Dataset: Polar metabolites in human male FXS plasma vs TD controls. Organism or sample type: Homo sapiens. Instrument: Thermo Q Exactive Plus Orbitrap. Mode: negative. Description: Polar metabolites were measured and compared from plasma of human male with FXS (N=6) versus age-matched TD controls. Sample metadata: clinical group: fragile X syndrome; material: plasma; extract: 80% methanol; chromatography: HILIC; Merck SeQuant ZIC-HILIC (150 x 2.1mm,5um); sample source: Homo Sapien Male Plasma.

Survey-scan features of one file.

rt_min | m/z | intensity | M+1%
9.23 | 111.007 | 1.0e6 | 7
9.30 | 94.979 | 2.9e7 | 0
9.30 | 145.013 | 4.7e6 | 6
9.30 | 101.023 | 3.5e6 | 6
9.30 | 95.979 | 1.5e6 | -
9.31 | 239.016 | 2.6e6 | 7
9.33 | 128.034 | 1.4e6 | -
9.38 | 134.046 | 6.1e6 | -
9.40 | 76.969 | 7.6e6 | -
9.40 | 96.976 | 1.1e6 | -
9.42 | 132.056 | 1.5e6 | -
9.45 | 161.045 | 3.1e6 | -
9.54 | 193.035 | 1.7e6 | 7
9.54 | 128.034 | 1.3e6 | -
9.57 | 94.979 | 2.7e7 | -
9.59 | 109.039 | 1.7e6 | -
9.59 | 83.024 | 1.3e6 | -
9.59 | 91.029 | 8.9e5 | -
9.59 | 122.035 | 8.4e5 | -
9.62 | 132.056 | 1.6e6 | -
9.62 | 343.995 | 1.0e6 | 38
9.64 | 133.013 | 1.3e7 | 5
9.64 | 115.002 | 1.8e6 | 5
9.66 | 179.055 | 3.0e6 | 7
9.74 | 131.034 | 9.8e5 | -
9.78 | 192.087 | 8.1e5 | 9
9.79 | 310.902 | 1.2e6 | -
9.81 | 94.979 | 2.8e7 | -
9.81 | 132.056 | 1.5e6 | -
9.83 | 76.969 | 7.1e6 | -
9.83 | 134.046 | 6.0e6 | -
9.83 | 128.034 | 1.4e6 | -
9.86 | 232.924 | 3.9e6 | -
9.90 | 154.946 | 7.1e6 | -
9.90 | 135.029 | 2.5e6 | 4
9.90 | 292.892 | 1.9e6 | -
9.93 | 94.979 | 2.7e7 | -
9.93 | 172.957 | 1.8e7 | -
9.93 | 76.969 | 7.1e6 | -
9.93 | 95.979 | 1.4e6 | -
9.93 | 174.954 | 1.2e6 | -
9.98 | 128.034 | 1.3e6 | -
10.00 | 173.957 | 1.9e6 | -
10.00 | 109.039 | 1.4e6 | -
10.07 | 132.056 | 2.0e6 | -
10.07 | 136.050 | 9.0e5 | -
10.07 | 134.035 | 8.3e5 | -
10.10 | 76.969 | 6.4e6 | -
10.12 | 134.046 | 5.9e6 | -
10.12 | 95.979 | 1.4e6 | -
10.14 | 131.035 | 1.4e6 | -
10.14 | 133.051 | 9.4e5 | -
10.26 | 94.979 | 2.4e7 | -
10.26 | 109.039 | 2.4e6 | -
10.26 | 83.024 | 1.7e6 | -
10.26 | 91.029 | 1.3e6 | -
10.26 | 131.035 | 1.2e6 | -
10.26 | 134.035 | 9.6e5 | -
10.26 | 133.051 | 8.6e5 | -
10.26 | 82.028 | 8.3e5 | -
10.26 | 120.056 | 8.3e5 | -
10.29 | 122.035 | 1.2e6 | -
10.29 | 163.062 | 9.1e5 | -
10.34 | 76.969 | 6.1e6 | -
10.34 | 133.013 | 2.0e6 | -
10.36 | 199.969 | 2.4e6 | 4
10.36 | 128.034 | 1.3e6 | -
10.38 | 134.046 | 6.0e6 | -
10.41 | 94.979 | 2.3e7 | -
10.41 | 106.040 | 8.8e6 | 6
10.41 | 107.035 | 5.7e6 | -
10.41 | 132.056 | 2.5e6 | 7
10.41 | 145.051 | 2.1e6 | 7
10.41 | 131.035 | 1.3e6 | 6
10.41 | 121.051 | 1.2e6 | -
10.41 | 148.051 | 1.2e6 | -
10.41 | 118.040 | 1.0e6 | -
10.41 | 92.024 | 1.0e6 | -
10.41 | 157.051 | 9.8e5 | -
10.41 | 136.051 | 8.8e5 | -
10.41 | 130.040 | 8.8e5 | -
10.41 | 121.040 | 8.3e5 | -
10.41 | 171.067 | 8.1e5 | 6
10.43 | 95.979 | 1.3e6 | -
10.50 | 109.039 | 1.9e6 | 6
10.50 | 83.024 | 1.2e6 | -
10.53 | 132.056 | 2.1e6 | -
10.53 | 128.034 | 1.2e6 | -
10.55 | 131.034 | 1.2e6 | 8
10.62 | 94.979 | 2.4e7 | -
10.65 | 109.039 | 1.4e6 | -
10.65 | 133.013 | 1.2e6 | -
10.67 | 96.976 | 8.9e5 | -
10.70 | 76.969 | 6.1e6 | -
10.70 | 128.034 | 1.1e6 | -
10.72 | 96.959 | 4.4e6 | -
10.75 | 94.979 | 2.1e7 | -
10.75 | 88.987 | 1.3e6 | -
10.75 | 406.903 | 1.3e6 | 21
10.79 | 270.925 | 8.4e5 | -
10.80 | 252.915 | 4.6e6 | -
10.82 | 107.035 | 5.0e6 | 5
10.82 | 132.056 | 2.1e6 | -
10.82 | 145.051 | 1.9e6 | -
10.82 | 109.039 | 1.9e6 | -
10.82 | 83.024 | 1.2e6 | -
10.82 | 122.035 | 9.6e5 | -
10.82 | 91.029 | 8.8e5 | -
10.84 | 96.959 | 8.2e7 | 0
10.84 | 174.937 | 1.1e7 | -
10.87 | 194.927 | 9.8e6 | -
10.87 | 133.013 | 1.7e6 | -
10.87 | 216.909 | 1.0e6 | -
10.87 | 138.970 | 8.6e5 | -
10.87 | 196.923 | 8.4e5 | -
10.89 | 109.039 | 1.4e6 | -
10.91 | 129.018 | 2.5e6 | -
10.94 | 134.046 | 5.6e6 | -
10.94 | 85.028 | 2.2e6 | -
10.94 | 91.029 | 8.7e5 | -
10.96 | 76.969 | 5.9e6 | -
10.96 | 131.034 | 1.2e6 | -
10.96 | 157.051 | 9.9e5 | -
10.96 | 148.051 | 9.4e5 | -
10.97 | 372.971 | 8.8e5 | 14
10.99 | 191.019 | 5.4e7 | 7
10.99 | 111.007 | 8.0e6 | 5
10.99 | 173.008 | 7.0e6 | 7
10.99 | 129.018 | 5.3e6 | 5
10.99 | 87.007 | 9.9e5 | -
11.01 | 94.979 | 2.3e7 | -
11.03 | 76.969 | 5.9e6 | -
11.03 | 95.979 | 1.2e6 | -
11.06 | 89.023 | 2.0e6 | -
11.11 | 95.979 | 1.2e6 | -
11.13 | 133.013 | 9.3e5 | -
11.15 | 134.046 | 5.8e6 | -
11.15 | 128.034 | 1.0e6 | -
11.23 | 94.979 | 2.4e7 | 0
11.25 | 95.979 | 1.3e6 | -
11.25 | 128.034 | 1.1e6 | -
11.30 | 76.969 | 6.6e6 | -
11.30 | 131.081 | 1.1e6 | -
11.30 | 133.013 | 9.1e5 | -
11.37 | 132.056 | 1.6e6 | -
11.40 | 94.979 | 2.5e7 | -
11.42 | 76.969 | 6.3e6 | -
11.47 | 134.046 | 6.1e6 | -
11.47 | 131.081 | 3.7e6 | 6
11.54 | 94.979 | 2.5e7 | -
11.54 | 76.969 | 6.3e6 | -
11.56 | 131.034 | 1.1e6 | -
11.61 | 94.979 | 2.4e7 | -
11.66 | 76.969 | 6.1e6 | -
11.71 | 131.034 | 9.4e5 | -
11.73 | 83.024 | 1.4e6 | -
11.83 | 76.969 | 6.2e6 | -
11.83 | 173.957 | 1.7e6 | -
11.85 | 94.979 | 2.4e7 | -
11.88 | 154.946 | 6.6e6 | -
12.05 | 94.979 | 2.5e7 | -
12.05 | 106.040 | 6.0e6 | -
12.05 | 131.034 | 9.0e5 | -
12.19 | 76.969 | 6.0e6 | -
12.24 | 94.979 | 2.3e7 | -
12.36 | 94.979 | 2.4e7 | -
12.36 | 76.969 | 6.0e6 | -
12.38 | 172.957 | 1.8e7 | -
12.46 | 173.957 | 1.8e6 | -
12.48 | 94.979 | 2.4e7 | -
12.48 | 76.969 | 6.3e6 | -
12.53 | 319.064 | 8.7e5 | -
12.55 | 94.979 | 2.4e7 | -
12.55 | 154.946 | 7.1e6 | -
12.55 | 145.097 | 5.9e6 | 7
12.58 | 131.034 | 9.7e5 | 6
12.65 | 76.969 | 6.0e6 | -
12.84 | 94.979 | 2.3e7 | -
12.91 | 89.023 | 2.0e6 | -
12.99 | 76.969 | 6.0e6 | -
13.01 | 94.979 | 2.4e7 | -
13.03 | 173.103 | 2.7e6 | 8
13.03 | 131.081 | 8.1e5 | -
13.08 | 94.979 | 2.3e7 | -
13.08 | 76.969 | 5.7e6 | -
13.23 | 94.979 | 2.3e7 | -
13.30 | 131.035 | 8.0e5 | -
13.49 | 131.035 | 9.6e5 | 6
13.52 | 94.979 | 2.2e7 | -
13.52 | 112.936 | 1.8e6 | -
13.54 | 76.969 | 5.6e6 | -
13.61 | 94.979 | 2.3e7 | -
13.61 | 131.035 | 9.3e5 | -
13.69 | 76.969 | 5.7e6 | -
13.69 | 131.035 | 1.1e6 | -
13.83 | 94.979 | 2.3e7 | -
13.83 | 76.969 | 5.8e6 | -
13.93 | 254.982 | 1.6e6 | 6
13.95 | 94.979 | 2.2e7 | -
14.10 | 94.979 | 2.2e7 | -
14.17 | 76.969 | 5.6e6 | -
14.19 | 94.979 | 2.3e7 | -
14.24 | 76.969 | 5.7e6 | -
14.36 | 131.035 | 8.0e5 | -
14.39 | 94.979 | 2.2e7 | -
14.43 | 76.969 | 5.6e6 | -
14.65 | 94.979 | 2.2e7 | -
14.68 | 131.035 | 1.3e6 | -
14.68 | 133.051 | 8.4e5 | -
14.75 | 154.946 | 5.3e6 | -
14.77 | 94.979 | 2.2e7 | -
14.77 | 134.046 | 7.1e6 | -
14.77 | 76.969 | 5.4e6 | -
14.84 | 154.946 | 5.4e6 | -
14.87 | 106.040 | 9.0e6 | -
14.99 | 154.946 | 5.5e6 | -
15.01 | 76.969 | 5.1e6 | -
15.01 | 131.035 | 9.8e5 | 7
15.06 | 76.969 | 5.2e6 | -
15.13 | 94.992 | 8.3e5 | -
15.16 | 131.035 | 1.2e6 | 7
15.18 | 94.979 | 2.1e7 | -
15.25 | 134.046 | 7.0e6 | -
15.28 | 94.979 | 2.1e7 | -
15.33 | 76.969 | 5.1e6 | -
15.38 | 94.992 | 9.1e5 | -
15.40 | 131.035 | 1.0e6 | -
15.50 | 94.979 | 2.1e7 | -
15.50 | 134.046 | 7.1e6 | -
15.50 | 154.946 | 4.8e6 | -
15.64 | 154.946 | 4.8e6 | -
15.64 | 94.992 | 9.9e5 | -
15.64 | 131.035 | 9.1e5 | 6
15.71 | 134.046 | 7.8e6 | -
15.76 | 94.979 | 2.1e7 | -
15.76 | 76.969 | 5.1e6 | -
15.76 | 131.035 | 1.1e6 | -
15.88 | 94.979 | 2.2e7 | -
15.88 | 76.969 | 5.2e6 | -
15.91 | 154.946 | 4.7e6 | -
15.91 | 131.035 | 8.5e5 | -
16.03 | 94.979 | 2.1e7 | -
16.07 | 484.881 | 8.6e5 | -
16.10 | 76.969 | 4.7e6 | -
16.22 | 154.946 | 4.6e6 | -
16.22 | 94.992 | 1.1e6 | -
16.34 | 76.969 | 4.6e6 | -
16.34 | 94.992 | 1.1e6 | -
